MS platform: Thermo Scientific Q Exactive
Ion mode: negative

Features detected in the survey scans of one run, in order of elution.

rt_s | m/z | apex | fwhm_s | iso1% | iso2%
1023 | 76.970 | 1.6e5 | 25 | - | -
1025 | 260.976 | 4.9e4 | 47 | - | -
1025 | 154.940 | 4.6e4 | 13 | - | -
1030 | 154.940 | 4.7e4 | 10 | - | -
1031 | 146.909 | 5.1e4 | 15 | - | -
1034 | 147.022 | 4.9e4 | 13 | - | -
1035 | 141.070 | 1.1e5 | 12 | - | -
1036 | 173.957 | 6.0e4 | 29 | - | -
1036 | 232.925 | 4.0e4 | 90 | - | -
1037 | 140.964 | 9.5e4 | 8 | - | -
1037 | 173.176 | 5.8e4 | 4 | - | -
1038 | 155.065 | 6.3e4 | 21 | - | -
1039 | 147.023 | 4.6e4 | 21 | - | -
1039 | 173.177 | 6.6e4 | 5 | - | -
1039 | 174.955 | 3.9e4 | 90 | - | -
1040 | 173.957 | 5.9e4 | 32 | - | -
1042 | 145.042 | 6.8e4 | 4 | - | -
1043 | 155.065 | 7.4e4 | 5 | - | -
1043 | 141.070 | 8.6e4 | 2 | - | -
1043 | 195.086 | 8.3e4 | 35 | - | -
1044 | 154.940 | 4.8e4 | 9 | - | -
1044 | 104.035 | 4.7e4 | 17 | - | -
1044 | 145.154 | 1.3e5 | 5 | - | -
1044 | 173.178 | 9.1e4 | 5 | - | -
1044 | 131.035 | 6.7e4 | 13 | - | -
1044 | 93.046 | 4.5e4 | 31 | - | -
1046 | 173.031 | 1.0e5 | 10 | - | -
1046 | 140.963 | 9.9e4 | 6 | - | -
1047 | 76.970 | 1.8e5 | 38 | - | -
1047 | 187.128 | 8.9e4 | 24 | - | -
1047 | 155.065 | 8.6e4 | 8 | - | -
1048 | 141.070 | 1.0e5 | 4 | - | -
1048 | 258.082 | 1.1e5 | 36 | - | -
1048 | 217.058 | 1.0e5 | 43 | 11 | -
1048 | 178.059 | 4.8e4 | 36 | - | -
1049 | 255.107 | 2.8e5 | 36 | - | -
1049 | 156.078 | 2.2e5 | 33 | - | -
1049 | 369.198 | 6.9e4 | 26 | - | -
1049 | 196.994 | 2.3e5 | 85 | 4 | -
1049 | 248.072 | 5.1e4 | 52 | - | -
1049 | 154.939 | 4.3e4 | 14 | - | -
1049 | 221.031 | 4.0e4 | 36 | - | -
1050 | 145.153 | 1.9e5 | 5 | 7 | -
1050 | 174.101 | 1.4e5 | 35 | - | -
1050 | 347.216 | 5.4e4 | 27 | - | -
1050 | 147.022 | 4.1e4 | 7 | - | -
1051 | 141.070 | 9.4e4 | 4 | - | -
1051 | 145.043 | 1.7e5 | 3 | - | -
1052 | 131.035 | 6.6e4 | 7 | - | -
1052 | 140.964 | 9.7e4 | 4 | - | -
1052 | 155.065 | 8.4e4 | 4 | - | -
1052 | 319.063 | 7.9e4 | 31 | - | -
1052 | 146.909 | 3.9e4 | 11 | - | -
1053 | 104.035 | 4.8e4 | 9 | - | -
1054 | 230.076 | 1.4e5 | 29 | - | -
1054 | 241.086 | 1.2e5 | 31 | - | -
1054 | 146.095 | 1.1e5 | 31 | - | -
1054 | 341.192 | 8.0e4 | 24 | - | -
1054 | 236.100 | 6.6e4 | 35 | - | -
1054 | 147.022 | 4.0e4 | 18 | - | -
1055 | 227.101 | 3.4e5 | 31 | - | -
1055 | 185.091 | 5.2e4 | 31 | - | -
1056 | 299.096 | 4.1e4 | 38 | - | -
1057 | 145.042 | 2.0e5 | 8 | - | -
1057 | 398.124 | 5.0e4 | 38 | - | -
1059 | 320.047 | 1.5e5 | 76 | - | -
1059 | 145.154 | 2.0e5 | 11 | - | -
1059 | 271.081 | 6.1e4 | 66 | - | -
1059 | 104.035 | 4.1e4 | 4 | - | -
1062 | 104.035 | 4.9e4 | 4 | - | -
1062 | 293.063 | 6.9e4 | 64 | - | -
1063 | 145.043 | 1.5e5 | 7 | - | -
1063 | 173.032 | 7.1e4 | 6 | - | -
1064 | 145.154 | 1.3e5 | 4 | - | -
1065 | 145.153 | 1.5e5 | 6 | - | -
1068 | 156.998 | 1.4e5 | 77 | - | -
1069 | 155.065 | 5.1e4 | 4 | - | -
1071 | 154.940 | 4.7e4 | 9 | - | -
1071 | 155.065 | 4.6e4 | 24 | - | -
1072 | 76.970 | 1.7e5 | 41 | - | -
1074 | 141.071 | 7.0e4 | 8 | - | -
1074 | 145.154 | 1.0e5 | 10 | - | -
1074 | 173.177 | 5.0e4 | 14 | - | -
1074 | 97.000 | 3.9e4 | 6 | - | -
1078 | 265.057 | 8.6e4 | 69 | - | -
1078 | 97.000 | 4.0e4 | 6 | - | -
1080 | 173.032 | 4.3e4 | 9 | - | -
1081 | 145.154 | 7.9e4 | 4 | - | -
1081 | 141.071 | 7.1e4 | 4 | - | -
1082 | 145.042 | 8.4e4 | 17 | - | -
1083 | 140.964 | 7.6e4 | 6 | - | -
1083 | 279.997 | 4.4e4 | 103 | - | -
1085 | 141.070 | 7.2e4 | 12 | - | -
1086 | 140.964 | 6.7e4 | 7 | - | -
1087 | 96.939 | 5.6e4 | 4 | - | -
1088 | 187.128 | 5.4e4 | 12 | - | -
1089 | 355.978 | 7.8e4 | 100 | - | -
1090 | 97.000 | 5.1e4 | 6 | - | -
1090 | 155.062 | 4.1e4 | 12 | - | -
1092 | 96.939 | 6.0e4 | 6 | - | -
1092 | 154.940 | 4.7e4 | 21 | - | -
1094 | 295.920 | 3.9e4 | 43 | - | -
1094 | 279.000 | 6.0e4 | 103 | - | -
1096 | 97.000 | 6.6e4 | 10 | - | -
1096 | 141.070 | 6.5e4 | 5 | - | -
1096 | 145.154 | 5.7e4 | 6 | - | -
1096 | 145.042 | 4.9e4 | 3 | - | -
1102 | 96.939 | 7.5e4 | 12 | - | -
1102 | 140.963 | 6.3e4 | 12 | - | -
1102 | 154.940 | 4.5e4 | 12 | - | -
1108 | 97.000 | 7.4e4 | 9 | - | -
1108 | 141.070 | 6.0e4 | 10 | - | -
1108 | 145.154 | 4.6e4 | 20 | - | -
1110 | 214.131 | 4.7e4 | 11 | - | -
1111 | 96.939 | 8.0e4 | 5 | - | -
1111 | 97.000 | 7.7e4 | 3 | - | -
1111 | 140.964 | 5.9e4 | 5 | - | -
1111 | 154.940 | 4.5e4 | 6 | - | -
1111 | 145.043 | 3.9e4 | 7 | - | -
1112 | 315.927 | 4.8e4 | 46 | - | -
1116 | 141.070 | 5.5e4 | 11 | - | -
1117 | 155.064 | 4.4e4 | 10 | - | -
1121 | 97.000 | 7.5e4 | 7 | - | -
1123 | 96.939 | 8.2e4 | 14 | - | -
1123 | 140.963 | 5.0e4 | 8 | - | -
1127 | 140.963 | 5.3e4 | 16 | - | -
1127 | 154.940 | 4.5e4 | 19 | - | -
1130 | 96.960 | 4.4e4 | 12 | - | -
1131 | 97.000 | 9.1e4 | 8 | - | -
1131 | 155.063 | 4.2e4 | 4 | - | -
1136 | 96.939 | 8.6e4 | 2 | - | -
